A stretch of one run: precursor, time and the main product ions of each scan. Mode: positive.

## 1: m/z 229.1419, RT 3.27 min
**LOW (<15%)** 98.9717 / 121.0050 / 145.0117 / 149.0029 / 163.0171 / 163.9370 / 181.0350 / 186.9590 / 205.0602 / 208.9664
**HIGH (>50%)** 229.1428

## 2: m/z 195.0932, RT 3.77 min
**LOW (<15%)** 132.9543 / 155.9743 / 177.0541 / 178.0653 / 179.0572 / 184.0012 / 193.1590
**HIGH (>50%)** 195.0917

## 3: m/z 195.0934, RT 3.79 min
**LOW (<15%)** 93.0539 / 111.9830 / 120.0426 / 121.0689 / 125.0799 / 141.0658 / 151.0543 / 169.0749 / 176.1406 / 179.0779 / 193.1618
**HIGH (>50%)** 195.0925

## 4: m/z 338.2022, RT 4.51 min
**LOW (<15%)** 336.0750
**MID (15-50%)** 138.0702 / 155.0913 / 226.9688 / 247.1387 / 249.1416 / 276.1111 / 277.1100 / 294.1730 / 336.2540
**HIGH (>50%)** 293.1730 / 338.1979

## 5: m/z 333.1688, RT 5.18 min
**LOW (<15%)** 119.0899 / 139.0766 / 147.0833 / 149.0589 / 159.0465 / 160.9180 / 163.1060 / 191.0004 / 193.0398 / 201.0937 / 217.1287 / 236.1192 / 253.1192 / 259.0816 / 262.1497 / 273.1035 / 276.1260 / 293.0926 / 317.1691 / 331.1518 / 331.2262
**HIGH (>50%)** 333.1678

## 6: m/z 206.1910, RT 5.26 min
**LOW (<15%)** 98.1014 / 102.9961 / 106.0647 / 120.0796 / 122.0918 / 123.0848 / 126.8949 / 127.0988 / 133.1038 / 135.0836 / 145.0160 / 147.0781 / 153.0948 / 163.0172 / 175.0700 / 183.0276 / 187.1198 / 189.0860
**MID (15-50%)** 121.0888 / 134.0961
**HIGH (>50%)** 206.1929

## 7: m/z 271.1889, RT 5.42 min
**LOW (<15%)** 121.0649 / 136.0491 / 142.1425 / 164.8320 / 176.0847 / 189.0257 / 211.1427 / 214.1326 / 235.0999 / 247.1146 / 251.1313 / 253.1367 / 255.0209 / 262.1383 / 269.1936
**HIGH (>50%)** 271.1890

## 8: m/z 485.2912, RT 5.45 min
**MID (15-50%)** 145.1074 / 159.1169 / 199.1460 / 227.1401 / 246.1151 / 273.0919 / 295.2379 / 362.6960 / 393.1110 / 426.6574 / 448.3100
**HIGH (>50%)** 245.1179 / 261.1094 / 262.1157 / 337.2475 / 412.2835 / 430.2946 / 433.2016 / 466.3147 / 467.3158 / 483.2871 / 485.2893

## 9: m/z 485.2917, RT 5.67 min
**MID (15-50%)** 158.0794 / 199.1478 / 209.1284 / 212.1255 / 213.1622 / 214.1640 / 319.2434 / 320.2457 / 338.2573 / 414.2823 / 431.2981 / 432.2982 / 448.3090 / 449.3079 / 467.3172 / 470.2847
**HIGH (>50%)** 337.2507 / 412.2857 / 413.2818 / 430.2955 / 466.3158 / 485.2884

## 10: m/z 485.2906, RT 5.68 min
**MID (15-50%)** 143.0545 / 173.0807 / 213.1693 / 215.1367 / 227.1459 / 228.1434 / 261.1104 / 277.1429 / 319.2428 / 338.2610 / 413.2734 / 448.3050 / 452.2768 / 467.3158 / 470.2915 / 471.2756 / 476.7924 / 485.2892
**HIGH (>50%)** 337.2478 / 412.2858 / 430.2968 / 466.3159

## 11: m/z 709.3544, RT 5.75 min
**MID (15-50%)** 107.0492 / 149.0594 / 261.0797 / 297.0981 / 395.1097 / 413.1534 / 463.1313 / 483.2063 / 484.2070 / 523.1555 / 542.1681 / 597.2251 / 654.2906
**HIGH (>50%)** 163.1113 / 279.0921 / 357.0912 / 375.1003 / 393.1134 / 505.1424 / 541.1638 / 653.2886 / 709.3470

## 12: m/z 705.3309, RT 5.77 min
**LOW (<15%)** 107.0493 / 163.1138 / 262.0834 / 280.0919 / 298.1062 / 357.0894 / 393.1098 / 413.1537 / 463.1333 / 505.1449 / 579.2165 / 598.2270 / 654.2918
**MID (15-50%)** 261.0806 / 279.0906 / 297.1014 / 375.1021 / 484.2082 / 541.1617 / 597.2275 / 653.2886
**HIGH (>50%)** 483.2065

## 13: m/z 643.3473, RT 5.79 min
**LOW (<15%)** 179.1237 / 267.2015 / 277.1100 / 307.0821 / 313.1936 / 331.1539 / 336.1854 / 337.1968 / 353.2207 / 363.2137 / 395.1397 / 421.1480 / 483.1984 / 590.2912 / 641.3701
**MID (15-50%)** 334.1734 / 335.1819 / 337.1046
**HIGH (>50%)** 333.1661

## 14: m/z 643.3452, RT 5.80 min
**LOW (<15%)** 157.9026 / 223.1039 / 237.1122 / 277.1061 / 312.1943 / 330.1694 / 335.1848 / 336.1915 / 338.1041 / 341.0644 / 351.1389 / 383.1206 / 591.6851
**MID (15-50%)** 334.1712 / 337.1035
**HIGH (>50%)** 333.1670

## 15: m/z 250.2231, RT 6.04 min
**MID (15-50%)** 121.0930 / 122.0974 / 128.0571 / 129.0659 / 131.0847 / 136.0885 / 137.0959 / 140.1092 / 145.0764 / 149.0973 / 150.1029 / 164.1216 / 165.1207 / 177.0565 / 190.1046 / 191.0243 / 224.1061 / 233.1552 / 233.1936 / 235.1017 / 248.2056
**HIGH (>50%)** 250.2231

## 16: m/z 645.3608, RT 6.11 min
**LOW (<15%)** 198.1736 / 220.1048 / 267.1952 / 331.1517 / 331.1863 / 334.3405 / 335.1410 / 338.1121 / 339.1073 / 352.1801 / 365.1548 / 370.1645 / 557.3361 / 575.3528 / 596.0289 / 631.3348 / 643.2512
**MID (15-50%)** 334.1695 / 336.1887 / 337.1050
**HIGH (>50%)** 333.1682 / 335.1838

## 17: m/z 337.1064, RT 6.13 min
**LOW (<15%)** 127.1147 / 145.0767 / 147.0477 / 149.0956 / 163.1161 / 164.1131 / 177.0581 / 177.1310 / 191.1044 / 193.0034 / 199.1118 / 209.1367 / 243.0696 / 250.1540 / 279.1004 / 293.1728 / 316.1758 / 317.1817 / 334.1649 / 335.2943
**MID (15-50%)** 335.1861
**HIGH (>50%)** 337.1053

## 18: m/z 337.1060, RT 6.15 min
**LOW (<15%)** 54.9834 / 106.0681 / 149.0244 / 150.0935 / 193.1584 / 236.1707 / 249.1635 / 266.1045 / 291.0999 / 295.1158 / 319.1325 / 321.2432 / 334.1755 / 334.9372 / 335.2962
**MID (15-50%)** 335.1823
**HIGH (>50%)** 337.1061

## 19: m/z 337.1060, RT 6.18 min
**LOW (<15%)** 133.0653 / 149.0218 / 169.0099 / 219.0822 / 235.1259 / 239.1321 / 245.0864 / 249.1421 / 261.0319 / 265.1335 / 291.1284 / 293.1734 / 294.1706 / 308.1183 / 318.2745 / 319.2293 / 335.0731 / 335.2975
**MID (15-50%)** 335.1830
**HIGH (>50%)** 337.1050

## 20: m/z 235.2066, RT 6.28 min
**LOW (<15%)** 91.9735 / 121.0970 / 122.0727 / 122.0977 / 123.0772 / 126.0866 / 130.0552 / 136.1176 / 136.9344 / 147.0786 / 163.0145 / 177.1305 / 189.1274 / 189.1624 / 191.1068 / 195.1057 / 206.1911 / 220.2081 / 233.0738 / 233.1810
**MID (15-50%)** 209.1155
**HIGH (>50%)** 235.2082

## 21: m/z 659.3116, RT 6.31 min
**LOW (<15%)** 293.0712 / 305.1441 / 323.1562 / 329.0919 / 334.1652 / 347.1843 / 347.2582 / 349.2282 / 351.1419 / 351.2095 / 351.2439 / 353.2241 / 368.1435 / 504.2173 / 505.7084 / 645.3246
**MID (15-50%)** 333.1678 / 350.1455 / 367.1432 / 385.1521
**HIGH (>50%)** 349.1392 / 659.3107

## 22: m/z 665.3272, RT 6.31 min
**LOW (<15%)** 199.0716 / 215.8300 / 219.1294 / 237.1084 / 269.0951 / 297.0967 / 300.0853 / 317.0894 / 334.1780 / 349.1389 / 353.1516 / 354.2099 / 367.1543 / 647.3317 / 662.3164
**MID (15-50%)** 299.0899 / 333.1664 / 356.1516 / 645.3215 / 646.3213 / 665.3283
**HIGH (>50%)** 355.1489

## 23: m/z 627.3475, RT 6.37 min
**LOW (<15%)** 281.0943 / 301.1779 / 311.1910 / 314.1808 / 315.1899 / 317.1264 / 318.1779 / 319.1519 / 319.1931 / 319.2242 / 321.1781 / 333.0892 / 333.2198 / 338.1078 / 419.0722 / 493.2595 / 511.8052
**MID (15-50%)** 317.1758 / 334.1695 / 335.1781 / 337.1050
**HIGH (>50%)** 333.1688

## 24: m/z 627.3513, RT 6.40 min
**LOW (<15%)** 297.0833 / 299.1498 / 311.1800 / 316.1636 / 317.1243 / 317.2049 / 318.1438 / 318.1740 / 319.2352 / 339.1108 / 413.2727 / 549.2324
**MID (15-50%)** 315.1572 / 317.1707 / 334.1717 / 335.1782 / 338.1122
**HIGH (>50%)** 333.1680 / 337.1031

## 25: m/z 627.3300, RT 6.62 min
**LOW (<15%)** 239.1266 / 243.1701 / 275.1009 / 299.1109 / 316.1607 / 317.1747 / 331.1534 / 334.2176 / 336.1753 / 336.2250 / 338.1058 / 341.1723 / 351.1448 / 354.1980 / 369.1535 / 613.3368 / 625.2841 / 627.3239
**MID (15-50%)** 334.1711 / 335.1803
**HIGH (>50%)** 333.1674 / 337.1062

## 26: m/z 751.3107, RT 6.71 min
**LOW (<15%)** 179.1476 / 336.2423 / 337.1030 / 421.2232 / 439.1971 / 523.4227
**MID (15-50%)** 438.1969
**HIGH (>50%)** 437.1950

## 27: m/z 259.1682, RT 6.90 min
**MID (15-50%)** 133.0833 / 157.9676 / 165.0708 / 192.0730 / 197.1513 / 217.1571 / 219.7863 / 240.9961 / 244.1431 / 257.1562 / 259.1697
**HIGH (>50%)** 121.0890 / 134.0993 / 219.1358 / 257.2542

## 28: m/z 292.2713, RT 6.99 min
**LOW (<15%)** 117.0703 / 123.0808 / 133.0975 / 165.0869 / 229.1494 / 257.0006 / 265.2319 / 276.1847 / 290.2533
**MID (15-50%)** 150.0983 / 163.1103 / 165.0576 / 175.1096 / 177.0910 / 177.1239 / 221.1186 / 235.1682 / 237.1173 / 249.1904 / 271.1006 / 275.1630
**HIGH (>50%)** 292.2704

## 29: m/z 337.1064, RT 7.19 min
**LOW (<15%)** 107.1062 / 110.0969 / 133.0886 / 137.9767 / 138.0836 / 163.0713 / 173.0950 / 203.0650 / 223.1311 / 263.1677 / 277.1629 / 293.1766 / 294.1831 / 299.1654 / 302.2178 / 318.2835 / 320.3065 / 321.3141 / 335.1837 / 335.2499 / 335.2912
**HIGH (>50%)** 337.1053

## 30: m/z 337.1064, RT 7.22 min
**LOW (<15%)** 105.0700 / 118.8753 / 144.0123 / 149.0922 / 161.0986 / 166.0957 / 167.0686 / 175.1471 / 179.1033 / 203.1081 / 203.1513 / 259.1875 / 280.2671 / 282.9905 / 293.1698 / 295.1163 / 305.1511 / 316.1644 / 317.1689 / 335.1761 / 335.2823
**HIGH (>50%)** 337.1060

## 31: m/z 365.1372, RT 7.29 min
**LOW (<15%)** 85.0646 / 125.0611 / 147.0776 / 171.0969 / 184.0767 / 263.1990 / 307.1052 / 308.1881 / 319.1444 / 327.1923 / 329.2054 / 332.0895 / 345.2622 / 346.3108 / 362.2865 / 363.1989 / 363.2503 / 363.3244
**HIGH (>50%)** 365.1354

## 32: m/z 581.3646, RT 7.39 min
**LOW (<15%)** 189.0821 / 203.1487 / 217.9593 / 289.1846 / 303.1569 / 305.1660 / 316.2462 / 318.1942 / 325.2151 / 332.1791 / 333.1662 / 351.2016 / 463.2542
**MID (15-50%)** 337.1076
**HIGH (>50%)** 581.3644

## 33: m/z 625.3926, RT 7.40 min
**LOW (<15%)** 315.1969 / 333.1674 / 337.1128 / 338.1112 / 339.1139 / 355.1817 / 358.1619 / 365.1353 / 366.1316 / 413.2689 / 415.2657
**HIGH (>50%)** 625.3902

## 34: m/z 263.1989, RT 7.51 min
**MID (15-50%)** 108.0824 / 109.0913 / 122.0986 / 124.0750 / 136.1136 / 137.1007 / 140.1075 / 143.0856 / 147.0461 / 163.1132 / 189.1335 / 190.0965 / 234.2264 / 245.1823 / 248.2336 / 249.1372 / 250.1569 / 251.1600
**HIGH (>50%)** 209.1168 / 235.1421 / 261.1865 / 263.1967

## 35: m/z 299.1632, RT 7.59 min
**LOW (<15%)** 107.0872 / 149.0435 / 157.1038 / 183.0727 / 187.1108 / 208.8773 / 213.0824 / 221.1918 / 224.1223 / 257.1487 / 257.2489 / 258.1606 / 269.1880 / 270.1126 / 275.1740 / 279.2363 / 280.2362 / 282.2828 / 293.1536 / 297.2384
**HIGH (>50%)** 299.1609

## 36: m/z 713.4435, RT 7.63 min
**LOW (<15%)** 184.0734 / 316.3096 / 337.1045 / 361.2234 / 385.1919 / 401.1821 / 411.7552 / 423.2550 / 624.5569 / 709.4948
**HIGH (>50%)** 713.4434

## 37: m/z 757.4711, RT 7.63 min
**LOW (<15%)** 101.9521 / 184.0711 / 337.1028 / 365.1387 / 444.2575 / 479.2399 / 499.3256 / 501.2924 / 568.3062 / 753.5230
**HIGH (>50%)** 757.4677

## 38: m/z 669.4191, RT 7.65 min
**LOW (<15%)** 163.0789 / 258.1406 / 271.1472 / 301.1345 / 333.1714 / 337.1032 / 399.2428 / 409.1382 / 436.2335 / 445.8817 / 474.2802 / 597.3213 / 665.4852
**HIGH (>50%)** 669.4189

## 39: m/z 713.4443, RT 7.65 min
**LOW (<15%)** 163.1158 / 179.8143 / 184.0762 / 338.1105 / 387.2402 / 420.2076 / 433.2491 / 451.7042 / 601.3076 / 709.4946 / 711.4872
**HIGH (>50%)** 713.4439

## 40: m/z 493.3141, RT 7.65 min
**LOW (<15%)** 104.1078 / 127.0329 / 148.0791 / 155.0681 / 159.9964 / 166.0617 / 171.0675 / 179.1029 / 184.0744 / 185.0861 / 199.1322 / 259.1251 / 269.7145 / 271.1588 / 292.1981 / 299.1613 / 301.1432 / 381.1875 / 391.1471 / 419.2737 / 491.2764
**HIGH (>50%)** 493.3147

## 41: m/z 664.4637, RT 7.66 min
**LOW (<15%)** 121.0613 / 165.0862 / 184.0759 / 234.2008 / 243.1407 / 300.1418 / 333.1714 / 337.1040 / 351.2017 / 366.1349 / 393.2048 / 468.2919 / 527.8745 / 604.4086 / 661.4308 / 662.5797
**MID (15-50%)** 133.0875 / 177.1202 / 233.1889 / 647.4384 / 648.4382
**HIGH (>50%)** 664.4615

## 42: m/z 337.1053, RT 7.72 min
**LOW (<15%)** 122.0997 / 160.1096 / 161.0939 / 163.1003 / 189.1337 / 227.1240 / 245.1450 / 289.1633 / 293.1667 / 293.3005 / 294.1868 / 299.1612 / 314.6848 / 317.2266 / 329.1534 / 335.1246 / 335.1868 / 335.2252 / 335.2616 / 335.3054
**HIGH (>50%)** 337.1047

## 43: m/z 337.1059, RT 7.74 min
**LOW (<15%)** 121.0619 / 180.9571 / 221.1189 / 277.1341 / 279.2302 / 295.2070 / 317.2525 / 319.2182 / 321.2740 / 335.2212
**MID (15-50%)** 299.1576 / 335.1272 / 335.1882
**HIGH (>50%)** 337.1030

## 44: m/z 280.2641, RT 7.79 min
**LOW (<15%)** 109.1001 / 111.0497 / 121.0256 / 122.0984 / 125.0909 / 126.0891 / 136.1073 / 149.9849 / 150.0279 / 153.0914 / 168.0238 / 193.1883 / 205.0845 / 224.0944 / 235.1863 / 248.2410 / 260.7623 / 263.1987 / 263.2349 / 278.2557
**MID (15-50%)** 280.2652
**HIGH (>50%)** 149.0237

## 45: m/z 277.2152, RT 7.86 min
**LOW (<15%)** 96.8586 / 133.1538 / 138.0932 / 138.1242 / 147.1152 / 150.0260 / 151.1157 / 159.1188 / 161.8560 / 162.0610 / 163.0372 / 191.1814 / 209.0964 / 221.1220 / 239.1858 / 244.1965 / 252.1763 / 259.2010 / 275.1973 / 275.2414
**MID (15-50%)** 277.2154
**HIGH (>50%)** 149.0242

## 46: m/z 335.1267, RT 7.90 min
**LOW (<15%)** 135.1150 / 189.1819 / 192.1091 / 205.0684 / 211.9096 / 221.1506 / 243.3083 / 245.2168 / 249.1432 / 253.0630 / 279.8217 / 280.2686 / 293.1732 / 315.2024 / 327.1865 / 333.2445 / 333.3146
**MID (15-50%)** 333.1681
**HIGH (>50%)** 335.1268

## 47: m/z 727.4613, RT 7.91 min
**LOW (<15%)** 170.0891 / 184.0729 / 296.2646 / 335.1288 / 336.1294 / 337.1126 / 357.1497 / 413.2621 / 419.1853 / 477.2581 / 479.2917 / 512.3796 / 693.3636 / 706.9772 / 725.4756
**HIGH (>50%)** 727.4625

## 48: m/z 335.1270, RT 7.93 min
**LOW (<15%)** 159.1204 / 208.1223 / 209.1881 / 221.1152 / 249.1553 / 255.1247 / 268.0847 / 311.1590 / 315.2212 / 319.2830 / 333.2102 / 333.3156
**MID (15-50%)** 159.0870 / 274.1845 / 333.2470
**HIGH (>50%)** 333.1675 / 335.1248

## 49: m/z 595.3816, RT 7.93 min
**LOW (<15%)** 184.0760 / 268.1130 / 293.1381 / 302.1477 / 315.1414 / 315.1977 / 317.1202 / 317.1724 / 317.2075 / 318.2119 / 319.1650 / 319.2292 / 321.2444 / 335.1270 / 337.1142 / 390.1532 / 508.1084 / 554.3341 / 592.3671 / 593.8651
**MID (15-50%)** 301.1414
**HIGH (>50%)** 595.3792

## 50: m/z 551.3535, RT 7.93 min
**LOW (<15%)** 104.1040 / 133.0594 / 184.0767 / 186.0904 / 195.1197 / 273.1958 / 275.1973 / 277.2165 / 280.1657 / 291.0873 / 322.2620 / 335.1299 / 343.1543 / 343.2351 / 465.2409 / 548.2872 / 549.2936 / 549.3640
**MID (15-50%)** 301.1398 / 302.1421
**HIGH (>50%)** 551.3561

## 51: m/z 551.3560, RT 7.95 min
**LOW (<15%)** 165.0519 / 184.0771 / 185.1008 / 259.1144 / 271.1624 / 274.0363 / 277.2045 / 283.2261 / 293.2152 / 302.1470 / 303.1526 / 337.1207 / 341.1981 / 363.2125 / 412.7459 / 425.2295 / 443.2007 / 531.3341 / 548.3832 / 549.3461
**MID (15-50%)** 301.1411
**HIGH (>50%)** 551.3539

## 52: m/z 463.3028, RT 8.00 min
**LOW (<15%)** 111.0369 / 127.0371 / 184.0818 / 186.0897 / 199.0908 / 209.1922 / 215.0924 / 231.1796 / 241.0066 / 241.1258 / 255.1787 / 286.1846 / 328.1904 / 371.7858 / 377.2063 / 379.2951 / 419.1855 / 436.2622 / 460.2679 / 460.7781 / 461.2588
**HIGH (>50%)** 463.3015

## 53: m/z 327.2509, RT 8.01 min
**LOW (<15%)** 121.0977 / 123.1159 / 161.1278 / 197.1026 / 204.1788 / 239.2057 / 253.0725 / 266.2522 / 267.2666 / 270.1815 / 279.2178 / 285.1783 / 285.2809 / 289.2512 / 303.2847 / 307.2272 / 307.2643 / 309.2207 / 311.1801 / 325.1702
**HIGH (>50%)** 327.2509

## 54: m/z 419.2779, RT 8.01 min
**LOW (<15%)** 160.9910 / 173.0988 / 210.1918 / 239.0919 / 267.2312 / 291.1686 / 301.1404 / 329.2289 / 360.7143 / 367.1291 / 401.2936
**HIGH (>50%)** 209.1889 / 419.2749

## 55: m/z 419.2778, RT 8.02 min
**LOW (<15%)** 139.1143 / 147.1196 / 158.0800 / 162.1163 / 210.1941 / 223.2048 / 227.2040 / 301.1423 / 347.1805 / 401.3113 / 402.2955 / 403.2638 / 417.2057 / 417.3082
**MID (15-50%)** 209.1909
**HIGH (>50%)** 419.2777

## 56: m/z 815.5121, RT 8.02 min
**LOW (<15%)** 184.0758 / 282.2701 / 419.2341 / 445.7172 / 470.2530 / 471.0668 / 802.3296 / 811.5637
**HIGH (>50%)** 815.5129

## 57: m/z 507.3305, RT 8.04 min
**LOW (<15%)** 104.1074 / 125.0020 / 127.0379 / 142.0595 / 155.0655 / 171.0626 / 175.1484 / 184.0732 / 200.1004 / 209.1933 / 210.1871 / 243.1225 / 257.1489 / 259.1144 / 283.2255 / 301.1417 / 302.1474 / 381.1862 / 382.2031 / 421.2238 / 423.2204
**HIGH (>50%)** 507.3291

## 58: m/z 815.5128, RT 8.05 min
**LOW (<15%)** 184.0762 / 185.0683 / 188.1190 / 323.1918 / 351.3071 / 354.2117 / 356.2035 / 407.1995 / 453.2671 / 545.2836 / 546.2793
**HIGH (>50%)** 815.5123

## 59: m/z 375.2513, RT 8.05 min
**LOW (<15%)** 149.0210 / 179.0841 / 226.0814 / 270.1652 / 283.2704 / 338.2170 / 347.1948 / 373.2312 / 373.2740 / 373.3087
**HIGH (>50%)** 375.2510

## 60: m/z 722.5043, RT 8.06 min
**LOW (<15%)** 133.0886 / 155.1259 / 248.2053 / 285.2299 / 301.2133 / 325.2739 / 328.1907 / 335.2619 / 491.8551 / 706.4943
**MID (15-50%)** 147.0811 / 163.1064 / 184.0725 / 247.2065 / 419.1815 / 705.4695
**HIGH (>50%)** 722.5042

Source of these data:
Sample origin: Tunicata
MS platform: Bruker Maxis qTOF
Preparation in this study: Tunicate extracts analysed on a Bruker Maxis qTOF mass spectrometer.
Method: Bruker Maxis qTOF
Material: tunicate extract
Setting: South Africa marine collection
Study: South African Tunicate Collection
Accession: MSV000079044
